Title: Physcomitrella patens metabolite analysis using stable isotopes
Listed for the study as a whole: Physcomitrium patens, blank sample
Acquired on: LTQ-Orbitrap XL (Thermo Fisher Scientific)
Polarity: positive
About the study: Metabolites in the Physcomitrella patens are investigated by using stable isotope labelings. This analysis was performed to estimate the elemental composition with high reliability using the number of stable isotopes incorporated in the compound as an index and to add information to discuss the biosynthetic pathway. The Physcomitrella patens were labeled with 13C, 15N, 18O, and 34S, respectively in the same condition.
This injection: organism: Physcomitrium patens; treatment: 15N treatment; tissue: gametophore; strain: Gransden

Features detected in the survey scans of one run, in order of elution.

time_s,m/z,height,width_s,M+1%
1054,133.099,1.6e5,18,-
1054,290.692,1.4e5,10,-
1054,578.527,1.4e5,15,-
1054,161.086,1.4e5,9,-
1055,521.181,3.4e5,10,-
1055,519.187,2.6e5,12,-
1055,364.206,1.9e5,9,37
1055,207.080,1.9e5,9,-
1055,207.074,1.6e5,9,-
1057,587.223,6.6e5,10,31
1057,556.215,5.4e5,9,-
1057,585.229,5.2e5,10,24
1057,205.093,4.3e5,4,-
1057,321.184,2.6e5,7,-
1057,586.225,2.0e5,7,-
1057,206.090,1.9e5,4,-
1057,549.117,1.8e5,17,-
1057,198.247,1.5e5,10,-
1057,226.152,1.4e5,11,-
1058,737.219,2.7e5,9,34
1058,322.181,2.3e5,9,-
1058,171.065,1.7e5,9,-
1060,735.225,2.2e5,9,-
1060,381.139,1.7e5,8,-
1060,422.311,1.5e5,8,-
1061,393.178,4.9e5,8,23
1061,297.123,2.3e5,9,-
1061,431.090,1.9e5,9,-
1061,747.260,1.5e5,11,44
1063,199.649,8.9e5,6,34
1063,214.655,8.8e5,8,28
1063,372.140,7.1e5,20,45
1063,216.649,4.3e5,8,-
1063,201.145,3.8e5,6,32
1063,216.150,3.6e5,8,25
1063,373.635,3.1e5,11,-
1063,371.641,2.2e5,9,-
1063,433.287,1.8e5,8,23
1063,215.652,1.7e5,8,-
1064,324.194,8.4e5,11,18
